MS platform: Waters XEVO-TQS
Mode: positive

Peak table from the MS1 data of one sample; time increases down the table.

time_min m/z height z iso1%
17.91 334.243 3.8e6 - -
17.91 313.182 3.7e6 - -
17.91 364.075 3.5e6 - -
17.91 195.196 3.4e6 - -
17.97 111.070 4.8e6 - -
17.97 247.116 3.7e6 - -
17.97 247.052 3.6e6 - -
17.97 283.286 3.4e6 - -
18.02 149.100 4.1e6 - -
18.02 274.644 4.1e6 - -
18.02 206.911 4.0e6 - -
18.02 141.802 3.6e6 - -
18.02 137.960 3.2e6 - -
18.02 164.850 3.1e6 - -
18.02 162.737 3.1e6 - -
18.02 149.164 3.1e6 - -
18.07 224.197 3.8e6 - -
18.07 167.090 3.6e6 - -
18.07 166.898 3.5e6 - -
18.07 138.280 3.5e6 - -
18.12 194.940 4.2e6 - -
18.12 207.039 4.2e6 - -
18.12 280.085 3.9e6 - -
18.12 338.340 3.8e6 - -
18.12 141.738 3.7e6 - -
18.12 338.276 3.6e6 - -
18.12 209.152 3.5e6 - -
18.12 151.213 3.4e6 - -
18.12 121.634 3.3e6 - -
18.12 126.244 3.3e6 - -
18.18 154.734 4.3e6 - -
18.18 139.305 4.1e6 - -
18.18 167.026 4.1e6 - -
18.18 251.853 4.1e6 - -
18.18 354.216 3.8e6 - -
18.18 276.244 3.5e6 - -
18.18 312.862 3.4e6 - -
18.23 195.324 4.3e6 - -
18.23 200.894 4.3e6 - -
18.23 182.776 4.3e6 - -
18.23 125.924 4.1e6 - -
18.23 361.258 3.9e6 - -
18.23 354.088 3.9e6 - -
18.23 138.024 3.8e6 - -
18.23 363.691 3.4e6 - -
18.28 117.985 3.8e6 - -
18.28 147.308 3.6e6 - -
18.28 210.304 3.5e6 - -
18.28 152.045 3.4e6 - -
18.28 97.945 3.3e6 - -
18.28 206.847 3.3e6 - -
18.34 182.968 4.9e6 - -
18.34 59.914 4.6e6 - -
18.34 276.116 4.0e6 - -
18.34 276.180 3.9e6 - -
18.34 327.138 3.7e6 - -
18.34 118.241 3.7e6 - -
18.34 138.216 3.6e6 - -
18.34 167.795 3.6e6 - -
18.34 118.177 3.6e6 - -
18.39 166.962 4.8e6 - -
18.39 274.708 4.6e6 - -
18.39 166.322 4.5e6 - -
18.39 195.004 4.3e6 - -
18.39 269.202 4.2e6 - -
18.39 171.124 4.1e6 - -
18.39 153.134 3.8e6 - -
18.39 346.470 3.8e6 - -
18.39 353.960 3.3e6 - -
18.39 184.120 3.2e6 - -
18.44 195.196 4.9e6 - -
18.44 142.122 4.4e6 - -
18.44 210.240 4.3e6 - -
18.44 313.118 4.2e6 - -
18.44 295.193 3.9e6 - -
18.44 118.049 3.8e6 - -
18.44 239.177 3.7e6 - -
18.44 360.746 3.3e6 - -
18.44 246.924 2.9e6 - -
18.49 152.941 4.5e6 - -
18.49 364.267 4.3e6 - -
18.49 337.316 4.2e6 - -
18.49 191.739 4.1e6 - -
18.49 165.106 3.9e6 - -
18.49 227.974 3.7e6 - -
18.49 154.222 3.6e6 - -
18.49 295.321 3.3e6 - -
18.55 209.792 4.5e6 - -
18.55 171.252 4.4e6 - -
18.55 149.612 3.8e6 - -
18.55 238.985 3.8e6 - -
18.55 146.091 3.7e6 - -
18.55 279.957 3.7e6 - -
18.55 146.539 3.6e6 - -
18.55 228.166 3.5e6 - -
18.60 59.850 4.5e6 - -
18.60 114.272 4.5e6 - -
18.60 150.445 4.0e6 - -
18.60 152.813 3.6e6 - -
18.60 168.243 3.4e6 - -
18.60 363.883 3.2e6 - -
18.65 153.198 4.2e6 - -
18.65 164.914 4.1e6 - -
18.65 295.001 4.1e6 - -
18.65 211.969 3.9e6 - -
18.65 180.663 3.8e6 - -
18.65 152.877 3.6e6 - -
18.70 192.379 4.7e6 - -
18.70 201.854 3.9e6 - -
18.70 180.151 3.8e6 - -
18.70 209.728 3.8e6 - -
18.70 98.009 3.8e6 - -
18.70 165.234 3.6e6 - -
18.70 153.838 3.6e6 - -
18.70 152.237 3.5e6 - -
18.76 313.246 4.7e6 - -
18.76 227.142 4.6e6 - -
18.76 312.542 4.6e6 - -
18.76 139.369 4.5e6 - -
18.76 152.173 4.4e6 - -
18.76 251.789 4.0e6 - -
18.76 228.102 3.9e6 - -
18.76 192.827 3.7e6 - -
18.76 164.722 3.5e6 - -
18.76 234.120 3.1e6 - -
18.76 168.179 3.0e6 - -
18.81 191.995 4.9e6 - -
18.81 364.075 4.9e6 - -
18.81 153.262 4.4e6 - -
18.81 114.080 4.1e6 - -
18.81 201.790 4.0e6 - -
18.81 154.030 3.8e6 - -
18.81 287.063 3.8e6 - -
18.81 363.819 3.8e6 - -
18.81 212.161 3.3e6 - -
18.86 239.113 4.3e6 - -
18.86 167.090 4.3e6 - -
18.86 280.021 3.9e6 - -
18.86 333.795 3.9e6 - -
18.86 125.796 3.6e6 - -
18.92 124.643 4.6e6 - -
18.92 206.847 3.5e6 - -
18.92 327.266 3.0e6 - -
18.97 60.107 4.6e6 - -
18.97 153.070 4.5e6 - -
18.97 97.881 4.4e6 - -
18.97 149.036 4.1e6 - -
18.97 111.198 4.0e6 - -
18.97 354.024 4.0e6 - -
18.97 164.914 3.9e6 - -
19.02 182.391 4.6e6 - -
19.02 114.015 4.5e6 - -
19.02 345.638 4.5e6 - -
19.02 195.068 4.4e6 - -
19.02 60.171 4.3e6 - -
19.02 238.857 4.1e6 - -
19.02 152.749 4.0e6 - -
19.02 142.186 3.7e6 - -
19.02 97.817 3.6e6 - -
19.07 148.908 4.5e6 - -
19.07 167.218 4.4e6 - -
19.07 165.170 4.3e6 - -
19.07 136.552 4.2e6 - -
19.07 127.076 4.2e6 - -
19.07 294.873 3.6e6 - -
19.07 239.177 3.4e6 - -
19.13 113.951 4.3e6 - -
19.13 182.776 4.1e6 - -
19.13 193.019 4.0e6 - -
19.13 209.152 3.9e6 - -
19.13 151.021 3.6e6 - -
19.18 354.152 3.9e6 - -
19.18 145.771 3.7e6 - -
19.18 345.574 3.6e6 - -
19.23 60.043 4.4e6 - -
19.23 110.110 4.2e6 - -
19.23 359.786 4.2e6 - -
19.23 364.331 4.2e6 - -
19.23 122.403 3.9e6 - -
19.23 131.622 3.8e6 - -
19.23 152.109 3.6e6 - -
19.23 151.149 3.3e6 - -
19.28 363.883 4.8e6 - -
19.28 114.272 4.3e6 - -
19.28 224.069 4.3e6 - -
19.28 195.260 3.8e6 - -
19.28 185.144 3.8e6 - -
19.28 118.113 3.7e6 - -
19.34 207.167 4.8e6 - -
19.34 363.947 4.7e6 - -
19.34 180.663 4.6e6 - -
19.34 224.133 4.1e6 - -
19.34 151.981 4.0e6 - -
19.39 313.054 4.5e6 - -
19.39 138.664 4.4e6 - -
19.39 242.698 4.1e6 - -
19.39 125.860 4.0e6 - -
19.39 227.974 3.9e6 - -
19.39 191.739 3.8e6 - -
19.39 166.834 3.4e6 - -
19.39 206.783 3.3e6 - -
19.44 151.917 4.3e6 - -
19.44 223.941 4.1e6 - -
19.44 182.712 3.8e6 - -
19.44 167.026 3.6e6 - -
19.50 295.257 4.9e6 - -
19.50 294.937 4.6e6 - -
19.50 60.171 4.4e6 - -
19.50 192.955 4.3e6 - -
19.50 295.065 3.4e6 - -
19.50 206.911 3.3e6 - -
19.55 168.051 4.7e6 - -
19.55 179.254 3.7e6 - -
19.60 311.582 4.7e6 - -
19.60 280.021 4.6e6 - -
19.60 138.088 4.5e6 - -
19.65 59.850 4.6e6 - -
19.65 312.606 4.1e6 - -
19.65 337.252 4.1e6 - -
19.65 153.006 4.1e6 - -
19.65 336.804 4.1e6 - -
19.65 239.177 3.7e6 - -
19.71 164.850 4.7e6 - -
19.71 275.348 4.2e6 - -
19.71 168.179 3.8e6 - -
19.71 59.914 3.6e6 - -
19.76 127.012 4.8e6 - -
19.76 206.847 4.7e6 - -
19.76 125.988 4.5e6 - -
19.76 179.895 4.4e6 - -
19.76 127.204 3.7e6 - -
19.76 211.905 3.7e6 - -
19.81 113.887 4.6e6 - -
19.81 114.080 4.5e6 - -
19.81 152.237 3.9e6 - -
19.81 152.877 3.3e6 - -
19.86 361.130 4.3e6 - -
19.86 151.853 4.3e6 - -
19.86 212.033 3.9e6 - -
19.86 178.998 3.7e6 - -
19.86 209.024 3.7e6 - -
19.92 148.972 3.8e6 - -
19.92 333.731 3.8e6 - -
19.97 145.963 3.9e6 - -
20.02 364.139 4.7e6 - -
20.02 209.728 4.3e6 - -
20.02 121.634 3.7e6 - -
20.08 167.026 4.4e6 - -
20.13 211.969 4.1e6 - -
20.13 206.975 4.0e6 - -
20.18 191.803 4.9e6 - -
20.18 238.857 3.9e6 - -
20.23 312.542 4.2e6 - -
20.23 312.990 3.7e6 - -
20.23 345.638 3.7e6 - -
20.29 185.208 4.4e6 - -
20.29 368.108 4.4e6 - -
20.29 336.868 4.4e6 - -
20.29 310.109 4.1e6 - -
20.29 242.698 4.0e6 - -
20.29 200.253 3.9e6 - -
20.29 276.244 3.6e6 - -
20.34 81.427 4.6e6 - -
20.34 126.052 4.5e6 - -
20.34 193.147 4.2e6 - -
20.34 337.252 4.0e6 - -
20.34 195.260 3.7e6 - -
20.39 210.176 4.8e6 - -
20.39 81.235 4.5e6 - -
20.39 313.182 4.0e6 - -
20.39 193.211 3.9e6 - -
20.39 239.177 3.7e6 - -
20.44 278.613 4.9e6 - -
20.44 167.090 4.8e6 - -
20.44 193.083 4.4e6 - -
20.44 227.078 3.5e6 - -
20.50 212.097 4.7e6 - -
20.50 113.951 4.3e6 - -
20.55 127.012 3.7e6 - -
20.60 309.917 4.8e6 - -
20.66 126.180 4.2e6 - -
20.66 114.080 3.8e6 - -
20.71 203.198 4.9e6 - -
20.71 305.052 4.7e6 - -
20.71 336.932 4.4e6 - -
20.76 194.876 4.5e6 - -
20.76 304.988 4.3e6 - -
20.76 354.280 4.3e6 - -
20.76 131.686 4.3e6 - -
20.81 124.643 4.6e6 - -
20.81 125.988 4.2e6 - -
20.81 114.015 4.0e6 - -
20.81 212.033 3.8e6 - -
20.81 224.005 3.7e6 - -
20.87 252.877 4.3e6 - -
20.87 209.216 4.1e6 - -
20.87 146.475 3.7e6 - -
20.92 253.005 4.4e6 - -
20.92 165.618 4.2e6 - -
20.92 167.154 4.0e6 - -
20.97 313.118 4.9e6 - -
20.97 123.171 4.5e6 - -
20.97 150.381 4.5e6 - -
20.97 167.859 4.4e6 - -
20.97 203.902 4.2e6 - -
20.97 167.923 3.8e6 - -
21.02 211.777 4.1e6 - -
21.02 228.358 4.0e6 - -
21.08 274.772 4.6e6 - -
21.08 122.403 4.2e6 - -
21.13 252.941 4.2e6 - -
21.13 337.124 4.0e6 - -
21.13 253.069 3.8e6 - -
21.18 166.834 4.3e6 - -
21.18 131.750 4.2e6 - -
21.29 212.225 4.5e6 - -
21.29 166.898 4.0e6 - -
21.34 209.856 4.6e6 - -
21.34 216.771 3.5e6 - -
21.39 164.017 3.9e6 - -
21.45 210.112 4.2e6 - -
21.45 211.841 4.2e6 - -
21.50 305.308 4.9e6 - -
21.50 141.225 4.8e6 - -
21.50 167.987 4.5e6 - -
21.50 154.606 4.1e6 - -
21.50 280.277 3.8e6 - -
21.55 212.161 3.9e6 - -
21.55 136.744 3.8e6 - -
21.60 184.760 4.7e6 - -
21.60 126.116 3.7e6 - -
21.66 193.083 4.5e6 - -
21.66 193.147 4.1e6 - -
21.71 199.549 4.6e6 - -
21.71 124.643 4.0e6 - -
21.76 209.920 4.9e6 - -
21.76 175.157 4.9e6 - -
21.76 216.899 4.7e6 - -
21.76 253.069 4.5e6 - -
21.82 140.841 4.9e6 - -
21.92 228.358 4.5e6 - -
21.92 168.243 4.4e6 - -
21.92 207.167 4.4e6 - -
21.97 312.542 4.3e6 - -
22.03 101.851 4.9e6 - -
22.03 146.283 4.8e6 - -
22.08 252.941 4.8e6 - -
22.08 101.787 4.5e6 - -
22.08 206.911 4.1e6 - -
22.18 142.378 4.9e6 - -
22.18 124.451 4.8e6 - -
22.18 242.954 4.7e6 - -
22.18 206.783 4.3e6 - -
22.18 181.687 4.3e6 - -
22.18 242.762 3.9e6 - -
22.24 184.760 4.8e6 - -
22.24 217.283 4.5e6 - -
22.40 252.429 4.5e6 - -
22.45 192.187 4.5e6 - -
22.45 163.953 4.2e6 - -
22.45 210.048 4.2e6 - -
22.50 142.634 4.4e6 - -
22.55 228.358 4.8e6 - -
22.55 167.987 4.7e6 - -
22.55 360.234 4.4e6 - -
22.61 202.430 4.9e6 - -
22.66 202.494 4.9e6 - -
22.66 203.326 4.8e6 - -
22.66 168.115 4.5e6 - -
22.71 159.152 4.5e6 - -
22.71 90.327 4.4e6 - -
22.82 158.896 4.8e6 - -
22.82 304.988 4.7e6 - -
22.87 125.348 4.8e6 - -
22.87 143.786 4.7e6 - -
22.87 181.687 4.5e6 - -
22.87 306.844 3.8e6 - -
22.92 141.481 4.3e6 - -
22.98 97.625 4.8e6 - -
22.98 202.558 4.6e6 - -
22.98 140.457 4.3e6 - -
23.03 144.170 4.5e6 - -
23.13 140.649 4.7e6 - -
23.13 242.826 4.2e6 - -
23.24 253.197 4.8e6 - -
23.24 304.860 4.0e6 - -
23.34 144.106 4.6e6 - -
23.40 175.285 4.8e6 - -
23.40 310.301 4.6e6 - -
23.40 168.051 4.5e6 - -
23.40 186.809 4.4e6 - -
23.45 216.707 4.7e6 - -
23.50 158.447 4.8e6 - -
23.56 203.582 4.9e6 - -
23.56 309.597 4.9e6 - -
23.56 332.835 4.8e6 - -
23.56 181.687 4.3e6 - -
23.61 165.682 4.5e6 - -
23.61 202.558 4.3e6 - -
23.61 164.017 4.2e6 - -
